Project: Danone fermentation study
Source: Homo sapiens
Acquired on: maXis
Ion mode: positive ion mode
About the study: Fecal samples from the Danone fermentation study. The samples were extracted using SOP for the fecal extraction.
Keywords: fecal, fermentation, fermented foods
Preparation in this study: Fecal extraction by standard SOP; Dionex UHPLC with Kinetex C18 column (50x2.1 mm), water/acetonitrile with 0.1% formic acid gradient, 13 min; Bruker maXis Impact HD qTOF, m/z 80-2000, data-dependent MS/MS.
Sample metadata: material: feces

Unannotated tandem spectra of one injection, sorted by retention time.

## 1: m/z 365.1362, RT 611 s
365.1365 999
363.2401 31
251.0703 9
243.0955 25
227.9564 22
226.9512 249
181.0059 7
162.9989 22
161.0241 13
158.9637 143
105.0330 7
92.9783 8
90.9764 172
86.9506 7

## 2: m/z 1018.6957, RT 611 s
1018.6890 999
1016.2070 69
1015.7037 50
1015.2058 70
996.6959 51
995.6994 79
994.6846 100
989.1558 60
812.8642 48
430.9146 94
363.9352 43
226.9514 151
158.9638 69
90.9768 39

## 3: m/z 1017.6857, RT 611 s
1017.6845 999
1015.7097 97
1015.2042 138
995.6747 55
995.1805 102
989.1459 34
988.6747 53
950.9136 29
937.9786 27
642.9033 35
589.3531 33
226.9505 224
218.9138 33
87.0440 34

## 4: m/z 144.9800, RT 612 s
144.9813 276
131.9606 114
123.9632 30
121.9659 999

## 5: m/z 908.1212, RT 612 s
908.1238 783
885.1245 230
884.6161 132
872.5729 73
770.8381 71
702.8757 147
634.8896 115
566.8980 118
498.8964 101
431.9245 91
430.9150 174
362.9240 320
226.9509 999
158.9617 132

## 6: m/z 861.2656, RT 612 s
861.2652 999
859.6008 116
859.2866 137
859.0847 100
858.5776 106
842.2357 71
841.9078 72
841.5876 114
841.4839 75
803.2463 132
802.8873 194
226.9494 341
216.9192 100
158.9632 80

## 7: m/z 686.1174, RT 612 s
686.1206 999
684.4738 74
681.6928 27
671.1110 39
447.8977 47
430.9102 27
379.9229 42
258.1618 29
226.9468 83
215.1472 32
157.1018 30
117.0899 37
87.0436 58
81.0283 30

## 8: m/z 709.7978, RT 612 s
707.4857 194
706.1243 162
688.1427 151
687.8019 194
687.4672 359
687.1337 999
686.7955 814
686.4591 556
686.1226 254
365.1368 402
337.1018 160
298.9760 160
226.9505 313
200.9504 153

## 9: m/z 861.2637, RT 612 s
861.2639 999
842.2530 87
841.9239 87
841.5891 58
803.9047 63
803.1954 88
802.8905 76
498.8933 78
447.9063 76
362.9297 53
320.8653 95
226.9497 304
218.9174 57
158.9620 93

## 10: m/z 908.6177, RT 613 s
908.6206 626
885.6124 94
884.6069 96
770.8578 148
702.8651 112
634.8649 171
566.8897 114
498.8911 130
430.9157 303
362.9245 147
294.9373 91
245.1034 121
226.9502 999
158.9648 277

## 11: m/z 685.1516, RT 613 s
685.1462 742
683.4506 504
682.9846 504
682.4487 571
681.4689 571
671.4485 532
670.7930 647
621.4186 628
447.2994 532
267.1379 618
226.9524 999
215.1488 495
186.1284 495
158.9616 780

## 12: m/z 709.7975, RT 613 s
707.4844 339
706.1411 114
687.8127 390
687.4675 600
687.1315 990
686.8004 999
686.4517 696
686.1169 482
571.9066 130
366.1398 151
365.1359 867
337.1101 225
226.9542 169
158.9682 130

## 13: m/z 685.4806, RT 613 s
683.5209 392
683.4377 385
326.1756 363
286.8601 600
247.8258 385
226.9520 999
226.9275 437
158.9630 311
90.9740 363
87.0444 326
81.0327 363

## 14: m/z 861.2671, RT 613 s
861.2648 999
859.6309 111
859.2859 64
857.5889 51
846.2481 34
842.2234 47
841.9237 61
841.5657 67
803.2302 92
802.8714 43
694.8444 43
420.8796 45
267.1649 36
226.9511 119

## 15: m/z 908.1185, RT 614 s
908.1206 647
905.6425 178
904.2869 96
885.6128 79
884.6224 98
770.8450 136
702.8638 293
634.8757 246
498.9049 126
430.9132 217
362.9244 424
294.9400 84
226.9495 999
158.9664 200

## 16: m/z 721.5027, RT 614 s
721.5069 89
686.4374 91
685.4347 999
685.2827 47
675.5106 56
664.4579 50
663.4443 54
524.8060 42
467.3257 49
396.0237 38
243.9373 53
226.9488 210
226.9173 52
158.9624 93

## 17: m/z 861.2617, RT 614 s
861.2640 999
859.6148 73
858.5884 61
855.2153 37
813.7110 42
803.5577 79
803.2142 83
698.2046 38
624.8414 45
496.8314 37
456.8366 62
352.9183 61
226.9510 233
201.0726 73

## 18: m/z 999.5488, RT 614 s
996.6865 21
686.4440 77
685.4340 182
502.9423 22
430.9077 24
362.9250 21
341.2323 22
339.1060 21
338.1094 206
337.1036 999
226.9511 90
158.9647 31

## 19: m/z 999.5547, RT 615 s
687.4430 28
686.4446 94
685.4381 184
339.1105 22
338.1088 199
337.1057 999
226.9520 21

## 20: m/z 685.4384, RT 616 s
685.4383 999

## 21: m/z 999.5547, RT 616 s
686.4398 77
685.4373 180
339.1122 25
338.1087 228
337.1060 999
226.9526 26

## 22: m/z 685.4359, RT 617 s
685.4364 999

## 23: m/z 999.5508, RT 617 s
686.4392 76
685.4376 174
338.1072 205
337.1035 999
226.9481 31

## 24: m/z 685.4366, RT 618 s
685.4373 999
685.2651 6
684.7978 5
684.4595 6

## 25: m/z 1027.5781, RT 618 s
1027.5887 25
1025.6521 126
686.4354 44
685.4341 156
447.9016 24
430.9105 20
367.1434 26
366.1406 269
365.1352 999
362.9329 55
343.0413 20
227.9528 27
226.9510 201
158.9640 33

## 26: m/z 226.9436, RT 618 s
158.9640 350
108.9877 40
91.9798 30
90.9766 999
83.0508 23

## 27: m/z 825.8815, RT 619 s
823.5364 151
822.5557 222
822.2219 111
821.8809 150
804.5611 118
804.2405 163
803.8995 361
803.5667 539
803.2260 999
802.8873 980
686.4395 246
624.8594 130
226.9493 335
164.1434 130

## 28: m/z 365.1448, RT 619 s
363.2382 43
362.9666 37
260.2427 52
243.0967 100
228.9539 49
227.9594 88
226.9527 869
184.8874 50
163.0025 84
161.0211 34
159.9664 55
158.9633 792
128.9173 43
90.9779 999

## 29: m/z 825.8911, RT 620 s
823.5554 166
822.5663 241
822.2223 136
821.8936 114
804.5666 111
804.2246 226
803.8904 466
803.5565 852
803.2303 935
802.8889 999
686.4502 117
226.9516 381
216.9248 103
164.1442 114

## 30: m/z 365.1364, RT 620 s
365.1359 999
363.2495 11
298.9702 9
243.1036 8
227.9538 18
226.9525 249
226.8597 10
184.8914 8
167.1607 7
159.9744 17
158.9637 182
149.0566 7
93.8819 11
90.9767 176
